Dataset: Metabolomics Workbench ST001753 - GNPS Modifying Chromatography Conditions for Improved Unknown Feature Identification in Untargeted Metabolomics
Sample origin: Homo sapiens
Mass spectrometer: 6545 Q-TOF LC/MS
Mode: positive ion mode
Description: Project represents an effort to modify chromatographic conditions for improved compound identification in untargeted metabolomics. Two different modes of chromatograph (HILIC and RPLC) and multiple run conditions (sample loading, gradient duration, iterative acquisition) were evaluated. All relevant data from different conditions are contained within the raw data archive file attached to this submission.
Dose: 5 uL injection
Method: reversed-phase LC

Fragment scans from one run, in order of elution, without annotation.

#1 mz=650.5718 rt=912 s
62.059 6; 67.014 11; 125.131 13; 193.197 6; 222.920 1; 264.262 4; 265.017 2; 297.309 3; 304.892 4; 307.025 29
309.025 2; 322.802 3; 351.043 7; 353.010 10; 353.032 7; 446.862 5; 516.272 6; 522.660 5; 563.267 12; 573.287 2
604.768 11; 618.299 14; 618.786 2; 618.825 8; 619.294 100; 620.404 1; 620.777 2

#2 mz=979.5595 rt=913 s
101.112 9; 278.998 2; 281.007 14; 324.999 77; 326.008 8; 542.535 3; 554.350 10; 573.489 4; 619.288 10; 736.296 5
797.918 2; 807.634 7; 808.622 2; 810.593 28; 811.604 49; 812.254 2; 812.605 15; 813.166 2; 817.638 4; 825.549 4
839.718 2; 844.612 12; 861.584 6; 868.541 3; 875.596 4; 878.565 4; 878.594 7; 880.591 8; 884.519 7; 913.968 7
929.583 7; 933.544 11; 938.511 2; 947.089 9; 971.066 4; 979.554 100

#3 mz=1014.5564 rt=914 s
86.097 19; 270.013 3; 414.971 10; 751.509 6; 788.603 6; 797.531 7; 801.518 4; 809.632 6; 810.597 56; 810.882 4
811.121 4; 811.597 14; 812.604 7; 814.447 5; 828.650 4; 860.588 10; 860.616 5; 861.260 2; 861.505 6; 868.560 3
876.617 3; 877.591 3; 877.787 3; 878.584 100; 879.578 33; 880.129 3; 894.516 8; 900.544 5; 923.497 4; 937.565 8
946.562 13; 947.585 5; 948.563 6; 963.974 3; 981.556 8; 1014.554 18

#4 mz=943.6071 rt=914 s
86.096 4; 248.060 3; 288.237 1; 342.219 5; 368.921 2; 507.358 3; 573.479 2; 605.545 3; 646.152 3; 748.562 2
782.555 2; 794.608 3; 807.634 100; 807.887 2; 808.557 4; 808.634 17; 810.095 1; 810.617 3; 811.598 5; 812.611 3
860.586 1; 861.312 2; 861.609 2; 876.515 2; 878.572 1; 879.584 2; 897.228 2; 904.565 2; 905.032 1; 912.549 1
912.590 3; 927.546 2

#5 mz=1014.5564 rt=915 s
107.083 3; 395.355 6; 629.533 2; 751.526 5; 795.602 2; 807.623 7; 810.478 3; 810.597 68; 810.696 1; 811.105 1
811.600 15; 811.838 2; 812.005 2; 812.115 4; 818.383 3; 861.609 4; 877.615 2; 878.473 2; 878.586 100; 879.098 4
879.565 8; 879.599 5; 885.369 2; 899.575 4; 902.543 3; 902.632 1; 945.551 2; 946.547 9; 949.028 5; 964.525 2
967.020 2; 981.503 4; 982.504 4; 998.163 1; 1000.603 10; 1014.553 5

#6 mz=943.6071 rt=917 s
119.084 2; 228.041 1; 660.315 1; 748.558 12; 749.128 2; 749.570 2; 772.217 2; 788.604 2; 807.286 1; 807.558 2
807.630 100; 808.638 21; 809.541 1; 810.522 2; 810.598 2; 812.584 2; 821.609 2; 833.633 2; 834.581 2; 862.628 2
875.617 9; 876.572 2; 877.556 2; 880.721 2; 903.040 2; 907.528 2; 908.761 1; 909.712 2; 911.597 5; 928.539 1
935.063 3

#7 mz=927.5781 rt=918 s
104.107 2; 264.064 4; 285.225 4; 323.005 11; 324.993 6; 325.993 3; 452.844 3; 490.383 2; 504.338 1; 605.538 3
606.539 1; 645.287 5; 645.355 4; 751.520 4; 769.804 3; 801.548 4; 807.632 2; 808.650 2; 810.596 8; 819.575 1
833.654 8; 836.597 2; 839.635 5; 856.854 2; 860.542 3; 860.608 47; 866.727 2; 878.578 2; 880.567 7; 880.666 3
881.575 100; 882.338 2; 882.587 15; 883.874 2; 886.900 2; 892.681 2

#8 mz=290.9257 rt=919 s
55.935 6; 56.048 8; 58.066 4; 81.069 4; 82.958 9; 96.935 8; 107.050 4; 112.968 33; 114.984 7; 152.869 8
161.015 5; 164.873 17; 168.866 28; 173.864 3; 180.865 19; 182.882 16; 183.884 6; 184.897 100; 198.878 26; 203.035 12
217.102 6; 233.153 1; 240.900 1; 242.243 7; 246.240 1; 249.181 2

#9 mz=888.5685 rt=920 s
60.079 11; 149.129 18; 226.953 11; 261.220 11; 313.277 8; 317.242 11; 433.173 10; 506.348 13; 573.488 10; 574.467 10
575.485 10; 597.481 20; 598.482 11; 606.337 9; 740.442 13; 741.602 8; 752.228 15; 761.538 14; 774.576 13; 778.264 8
807.635 100; 808.635 29; 810.601 8; 811.611 9; 820.615 71; 833.647 64; 834.646 25; 842.520 20; 842.555 19; 847.997 8
853.724 49; 854.727 14; 863.916 9; 875.613 8; 876.623 9; 880.589 8

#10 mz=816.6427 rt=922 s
86.095 4; 124.998 1; 184.072 53; 184.118 5; 185.076 17; 288.921 1; 320.296 2; 430.911 4; 466.833 1; 527.809 3
549.299 5; 584.870 2; 631.522 1; 631.567 2; 633.511 5; 677.234 2; 724.164 1; 737.574 1; 748.862 2; 751.515 1
757.513 13; 761.547 4; 774.545 1; 789.618 4; 795.601 1; 796.656 1; 797.538 7; 797.606 4; 798.611 1; 799.569 2
810.604 2; 811.599 7; 811.665 2; 812.602 1; 816.638 100

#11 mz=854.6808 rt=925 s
71.073 5; 86.095 2; 119.083 2; 364.933 2; 438.208 2; 445.210 2; 536.626 4; 561.890 2; 577.538 4; 590.544 2
591.483 4; 592.783 4; 599.468 3; 650.987 2; 655.393 3; 671.606 4; 724.425 2; 752.105 2; 762.677 2; 762.806 3
768.541 2; 774.576 3; 786.598 2; 791.890 2; 794.610 4; 795.535 2; 795.603 11; 796.603 2; 799.661 4; 807.634 11
808.631 10; 809.541 3; 833.647 13; 834.655 5; 852.600 3; 854.688 100

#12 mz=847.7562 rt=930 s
46.065 3; 61.084 6; 86.096 5; 104.106 4; 135.114 3; 184.073 100; 185.077 4; 263.242 3; 547.466 13; 548.478 11
549.485 6; 550.489 36; 573.479 4; 574.485 15; 575.508 12; 576.502 12; 601.513 3; 602.525 12; 620.504 3; 643.783 3
731.575 4; 763.731 3; 779.595 3; 780.545 29; 789.542 4; 801.554 3; 803.532 6; 810.589 2; 812.709 4; 813.646 3
831.729 3; 833.654 6; 834.589 4; 834.652 8; 836.615 6; 847.755 28

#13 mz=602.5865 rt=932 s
71.084 47; 95.084 6; 158.965 17; 164.123 34; 164.174 1; 165.158 4; 167.140 17; 167.168 2; 202.163 6; 247.946 17
250.245 7; 252.269 24; 262.249 100; 262.299 1; 262.768 3; 263.253 25; 270.245 19; 280.253 7; 296.112 4; 306.360 5
314.275 15; 315.108 1; 329.253 22; 340.358 11; 372.343 5; 478.392 4; 544.224 17; 558.737 41; 558.809 2; 561.706 5
584.563 33; 584.617 5; 585.524 3; 585.576 10; 587.024 3; 602.583 70

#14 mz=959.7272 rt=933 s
74.097 11; 210.133 4; 226.951 10; 335.238 6; 659.242 4; 663.324 6; 664.269 3; 742.572 5; 756.467 4; 764.281 3
783.579 3; 785.985 3; 790.643 3; 809.591 5; 810.598 3; 810.634 3; 811.603 5; 820.615 6; 824.559 3; 833.638 7
836.616 8; 837.617 4; 838.629 5; 860.347 4; 866.994 3; 870.602 3; 872.626 4; 881.609 4; 896.558 7; 897.745 4
905.591 5; 913.431 8; 925.654 6; 925.709 6; 932.550 4; 959.728 100

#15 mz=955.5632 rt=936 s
281.246 3; 307.185 5; 325.000 100; 325.657 3; 326.001 10; 360.314 8; 425.327 9; 517.254 8; 530.359 5; 564.260 8
566.886 4; 627.537 3; 628.582 6; 650.857 7; 799.622 4; 809.556 7; 819.628 6; 820.614 6; 821.612 4; 828.564 3
833.655 4; 844.600 4; 853.567 4; 868.552 4; 871.629 4; 886.612 5; 887.632 36; 891.558 8; 893.675 3; 908.496 7
908.579 6; 909.593 4; 934.223 5; 938.660 3; 939.075 4; 955.561 54

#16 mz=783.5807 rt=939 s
60.082 13; 71.073 3; 86.099 8; 146.981 12; 184.073 100; 185.077 11; 221.142 2; 226.945 2; 443.870 2; 449.132 1
457.281 4; 485.271 3; 529.015 2; 534.857 3; 578.519 3; 583.467 1; 600.499 11; 600.562 7; 647.207 2; 647.828 1
649.735 1; 665.494 1; 694.593 2; 710.835 2; 724.493 13; 724.560 5; 725.497 5; 725.551 2; 725.975 3; 728.764 4
754.593 4; 765.629 2; 783.575 80

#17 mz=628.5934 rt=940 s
46.064 5; 79.049 4; 84.089 10; 95.083 6; 97.100 5; 103.077 10; 109.099 8; 113.131 5; 119.082 3; 121.098 6
129.069 5; 163.109 6; 175.112 5; 184.075 13; 191.176 9; 211.205 6; 213.122 3; 226.950 7; 236.232 6; 262.251 100
262.798 4; 263.254 5; 264.266 43; 265.255 14; 267.257 9; 274.097 3; 280.265 22; 282.280 12; 313.273 6; 341.302 8
342.307 25; 346.304 7; 441.292 4; 598.591 7; 610.594 7; 628.600 67

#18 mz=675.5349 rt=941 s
59.047 2; 64.977 2; 73.025 1; 80.947 12; 102.123 3; 103.073 4; 167.106 6; 184.073 6; 271.239 5; 304.149 2
309.037 1; 379.266 3; 394.209 1; 396.303 1; 523.016 1; 530.010 2; 558.916 3; 569.787 1; 570.119 1; 571.466 3
593.657 5; 609.414 1; 617.514 8; 628.966 2; 635.872 3; 655.027 3; 661.677 4; 675.534 100

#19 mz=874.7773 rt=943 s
45.046 2; 46.066 100; 59.059 4; 100.110 1; 125.002 2; 132.010 1; 140.063 4; 184.071 5; 226.951 3; 278.890 2
356.914 2; 405.287 2; 537.499 1; 573.473 2; 576.485 1; 595.468 3; 618.520 2; 621.485 1; 623.503 2; 640.708 1
725.964 2; 786.605 2; 786.643 1; 806.573 9; 807.571 3; 807.627 7; 811.690 1; 815.554 1; 841.611 2; 856.684 1
858.905 2; 874.778 13

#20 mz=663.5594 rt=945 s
71.086 20; 90.976 38; 107.087 14; 119.087 30; 135.118 16; 179.141 14; 185.074 21; 193.195 12; 197.073 20; 206.200 13
210.137 22; 215.180 43; 216.211 14; 247.242 16; 259.239 29; 264.265 20; 265.246 14; 271.242 15; 272.241 17; 277.214 20
290.256 14; 295.184 15; 295.228 43; 339.294 36; 340.292 61; 364.290 20; 369.352 100; 370.361 17; 439.330 17; 441.289 23
527.008 21; 551.927 36; 604.191 17; 607.388 91; 628.542 21; 631.332 77

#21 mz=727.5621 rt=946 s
64.977 7; 74.094 9; 98.982 3; 327.289 10; 359.212 3; 407.324 3; 426.323 2; 427.319 6; 430.366 10; 431.500 2
464.353 4; 498.894 1; 518.396 5; 547.409 16; 557.437 4; 569.427 1; 572.131 2; 593.278 2; 599.438 8; 621.492 2
625.796 5; 634.709 3; 638.478 2; 639.449 3; 648.778 2; 649.708 1; 660.246 3; 664.057 1; 665.636 2; 669.445 2
685.538 2; 686.458 1; 686.532 1; 709.537 3; 710.540 4; 727.563 100

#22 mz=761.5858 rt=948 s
100.111 16; 101.057 2; 184.073 98; 184.127 1; 184.902 2; 185.077 16; 248.171 5; 262.224 4; 310.938 2; 317.190 10
355.744 6; 364.254 4; 393.223 4; 424.890 5; 425.135 7; 435.142 2; 488.335 1; 625.776 3; 637.709 5; 656.748 3
687.226 2; 702.591 3; 715.315 1; 715.549 4; 729.562 5; 738.442 6; 754.823 2; 761.582 100

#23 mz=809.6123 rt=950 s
86.095 32; 90.974 13; 117.091 18; 146.979 26; 184.074 100; 206.056 9; 250.137 7; 294.162 7; 335.330 7; 344.213 9
359.314 13; 487.988 5; 504.185 9; 513.376 14; 559.395 6; 599.496 10; 604.614 10; 626.518 34; 626.587 10; 627.541 9
636.555 11; 735.537 7; 736.252 6; 736.526 6; 749.525 7; 750.516 49; 750.568 55; 750.764 12; 751.514 27; 751.585 10
751.895 7; 777.532 7; 783.549 6; 792.657 9; 795.624 32; 796.637 18

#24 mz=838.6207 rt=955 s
46.067 4; 124.999 3; 163.148 6; 184.073 45; 226.947 3; 362.916 8; 430.912 11; 493.426 3; 509.051 13; 530.313 9
559.435 5; 566.800 3; 581.459 4; 596.466 4; 619.360 4; 627.531 5; 634.868 4; 650.863 2; 702.533 6; 702.841 2
711.519 14; 714.169 4; 738.632 5; 762.543 2; 770.598 41; 770.904 3; 771.607 7; 779.478 2; 779.537 5; 779.601 8
780.551 9; 806.537 3; 821.654 15; 822.630 5; 822.657 6; 838.627 100

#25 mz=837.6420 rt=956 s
59.048 7; 86.095 9; 146.981 8; 178.945 12; 184.073 100; 216.920 5; 226.950 11; 405.215 4; 425.326 6; 506.352 7
512.842 6; 549.236 6; 577.484 6; 577.524 6; 643.537 5; 653.526 4; 654.602 6; 661.840 6; 669.930 9; 688.527 4
711.482 4; 715.516 4; 769.628 5; 770.601 38; 775.248 9; 777.597 7; 778.540 46; 778.596 15; 781.515 8; 801.076 8
806.689 13; 806.961 4; 810.635 5; 819.657 8; 823.604 7; 832.570 5

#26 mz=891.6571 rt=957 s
40.962 3; 46.066 12; 118.086 3; 158.962 8; 185.076 6; 289.169 4; 323.102 5; 324.988 3; 327.002 3; 411.123 3
551.861 14; 578.514 5; 593.509 6; 595.465 4; 595.535 5; 596.471 14; 601.437 9; 612.457 5; 629.536 5; 635.450 3
664.771 4; 732.706 3; 746.459 4; 761.700 5; 764.563 4; 764.589 3; 821.634 5; 822.635 10; 823.277 5; 823.658 100
824.601 10; 841.171 3; 857.632 4; 874.723 3; 875.854 3; 876.538 3

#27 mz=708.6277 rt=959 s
46.066 96; 95.049 6; 135.113 2; 163.152 4; 177.124 6; 189.163 6; 243.211 11; 247.240 3; 261.258 7; 277.214 5
295.226 48; 313.284 3; 369.351 100; 369.420 2; 369.850 2; 370.350 24; 429.336 7; 521.026 4; 551.331 4; 607.390 16
608.391 4; 612.712 1; 632.771 3; 644.831 3; 660.287 2; 663.454 13; 663.908 2; 664.449 6; 708.624 9

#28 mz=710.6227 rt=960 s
46.065 47; 47.068 7; 74.096 5; 81.069 2; 90.976 4; 109.101 3; 163.148 4; 187.146 3; 226.952 2; 293.228 3
295.224 5; 296.233 3; 341.205 4; 369.351 3; 370.351 7; 411.344 15; 437.364 11; 438.364 2; 438.506 4; 455.314 2
507.103 2; 514.763 1; 528.839 2; 549.485 6; 549.820 1; 575.080 1; 577.526 7; 643.527 100; 643.760 2; 644.013 2
646.159 1; 660.382 3; 665.457 6; 675.569 1; 677.429 1; 710.619 6

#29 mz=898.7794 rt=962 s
45.045 9; 46.065 100; 184.072 9; 184.230 2; 185.080 2; 226.951 5; 286.997 4; 287.233 2; 298.925 2; 325.001 4
430.901 3; 466.972 3; 501.281 2; 625.518 3; 646.521 2; 663.502 2; 691.566 2; 702.533 3; 715.549 4; 728.307 2
746.651 5; 761.797 2; 765.278 4; 785.305 2; 798.104 2; 799.717 6; 824.451 3; 830.406 3; 830.556 8; 831.556 2
840.577 3; 846.622 7; 851.591 2; 864.632 4; 881.496 5; 881.733 2

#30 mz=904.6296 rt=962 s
46.064 8; 138.074 4; 149.128 3; 184.071 6; 226.949 2; 272.980 2; 293.209 2; 341.312 3; 542.303 1; 550.847 2
554.962 3; 590.484 2; 605.480 5; 627.533 58; 628.534 10; 631.492 7; 669.547 2; 700.904 2; 758.589 2; 776.975 2
777.601 5; 800.297 2; 809.649 3; 824.573 2; 835.670 8; 836.664 100; 837.424 2; 837.611 7; 837.666 8; 838.025 2
844.552 2; 852.648 4; 854.101 3; 864.623 2; 865.602 1; 904.636 19

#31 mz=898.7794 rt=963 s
46.065 100; 149.128 3; 212.145 8; 419.292 4; 465.356 6; 599.485 3; 603.300 9; 623.488 7; 623.514 8; 642.331 3
653.708 5; 666.821 3; 679.487 3; 728.532 2; 746.656 3; 752.149 3; 762.486 5; 765.638 13; 782.798 3; 798.607 9
810.660 3; 810.695 3; 813.560 3; 818.173 7; 830.543 6; 830.577 6; 831.558 4; 832.058 2; 835.654 3; 839.574 8
844.168 2; 846.636 10; 863.537 3; 863.670 3; 872.638 2; 876.504 3

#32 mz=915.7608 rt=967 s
105.110 9; 226.954 25; 261.220 14; 306.883 22; 325.004 30; 372.977 14; 504.336 14; 526.542 9; 560.314 9; 597.484 39
600.507 14; 602.518 11; 631.336 20; 631.363 21; 643.494 17; 763.475 9; 788.555 12; 811.632 14; 811.667 11; 838.079 11
844.545 17; 846.115 13; 847.103 10; 847.648 26; 862.728 16; 869.600 41; 870.609 34; 876.998 15; 880.744 100; 881.721 9
881.758 9; 883.594 22; 884.569 15; 899.548 17; 906.571 11; 915.755 14

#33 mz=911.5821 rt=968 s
59.060 4; 60.081 11; 219.173 5; 283.015 5; 305.979 18; 480.834 3; 523.319 8; 585.293 7; 587.231 5; 621.480 4
624.287 4; 627.337 8; 637.569 5; 673.386 6; 678.406 8; 699.393 5; 751.567 3; 806.488 4; 808.439 3; 809.549 3
809.647 100; 810.571 5; 810.655 32; 811.657 3; 865.571 4; 866.582 5; 877.579 4; 877.641 25; 878.633 11; 879.589 8
880.103 6; 881.078 4; 886.557 6; 895.061 5; 903.085 3; 903.157 4

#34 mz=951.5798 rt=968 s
233.175 3; 272.982 4; 309.216 3; 324.998 7; 576.507 4; 633.344 2; 666.330 4; 667.347 3; 689.197 4; 763.982 3
788.497 3; 809.642 4; 810.652 4; 811.092 4; 824.653 4; 835.656 15; 836.657 2; 854.586 4; 875.413 4; 878.603 2
881.600 4; 883.619 4; 884.614 3; 891.107 3; 893.567 6; 894.060 3; 895.102 4; 897.548 4; 905.570 100; 906.290 2
906.578 15; 929.555 7; 932.506 3; 933.580 3; 935.448 6; 951.581 56

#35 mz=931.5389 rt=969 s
218.995 4; 286.990 14; 324.996 10; 569.801 7; 577.340 6; 578.529 4; 600.362 5; 627.538 7; 629.811 3; 635.152 4
647.361 6; 667.514 3; 718.086 5; 734.876 3; 750.569 3; 765.954 9; 789.923 7; 809.566 3; 810.669 5; 835.671 4
858.581 6; 863.550 3; 863.629 3; 872.650 6; 877.087 5; 884.593 3; 885.601 14; 887.260 4; 888.013 4; 896.725 3
908.065 7; 909.567 3; 915.089 4; 915.597 3; 923.014 3; 931.530 100

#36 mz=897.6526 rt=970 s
46.064 9; 293.009 11; 542.411 8; 556.789 5; 557.416 9; 585.462 5; 597.467 5; 602.524 4; 612.493 10; 613.391 4
640.373 7; 667.516 8; 746.637 5; 776.222 8; 776.570 5; 779.595 4; 809.644 16; 810.650 14; 811.669 4; 812.662 4
821.639 8; 829.558 15; 835.664 13; 837.675 4; 838.590 9; 841.123 10; 851.113 12; 852.543 4; 859.109 11; 866.065 12
879.507 5; 879.587 11; 880.603 9; 880.729 5; 894.591 5; 897.646 100

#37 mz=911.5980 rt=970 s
266.998 5; 287.234 7; 309.215 4; 313.212 10; 558.258 4; 598.473 16; 613.486 6; 615.260 5; 627.374 6; 628.364 4
651.530 8; 652.575 4; 714.832 6; 726.553 7; 751.559 6; 754.487 5; 776.583 5; 806.514 6; 809.651 30; 810.649 11
813.685 6; 835.669 21; 836.678 15; 837.656 6; 863.735 7; 864.632 12; 865.098 8; 865.567 7; 865.599 5; 866.113 4
872.092 5; 877.626 8; 880.579 5; 882.092 7; 888.599 10; 911.596 100

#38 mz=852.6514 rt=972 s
140.066 8; 158.961 5; 184.071 29; 417.197 4; 418.204 2; 511.278 2; 535.438 5; 536.825 7; 537.331 3; 537.827 9
596.458 1; 631.362 5; 631.388 4; 652.589 5; 669.567 7; 677.234 2; 686.550 3; 716.885 2; 776.611 4; 780.544 5
784.560 4; 788.949 4; 793.565 15; 794.554 1; 802.460 2; 809.649 5; 811.644 1; 815.454 4; 820.680 4; 821.682 4
835.665 12; 836.660 10; 843.138 4; 852.649 100

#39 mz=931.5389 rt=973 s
226.951 4; 286.987 10; 296.003 4; 325.003 12; 393.122 4; 570.287 7; 578.521 3; 579.335 3; 614.477 5; 727.329 5
744.945 4; 753.577 7; 773.490 4; 809.476 2; 809.652 4; 821.626 3; 835.660 8; 836.602 3; 840.606 3; 846.772 5
863.627 4; 864.600 3; 874.526 4; 885.597 10; 886.477 3; 886.580 4; 897.741 4; 899.560 4; 899.917 3; 900.555 6
907.950 7; 908.070 3; 909.114 4; 923.510 8; 925.729 6; 931.529 100

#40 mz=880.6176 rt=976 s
86.098 10; 184.072 17; 186.077 6; 331.188 8; 364.866 6; 540.885 13; 557.421 6; 601.523 6; 602.431 7; 603.537 45
604.532 9; 608.865 7; 644.340 10; 649.294 25; 753.546 14; 754.529 17; 776.588 7; 788.912 10; 809.651 6; 810.655 25
811.653 8; 812.620 100; 813.478 12; 813.622 25; 813.750 10; 821.591 13; 835.663 17; 836.655 9; 838.667 6; 849.109 8
857.529 8; 857.855 11; 858.096 7; 862.718 5; 863.585 9; 877.607 10
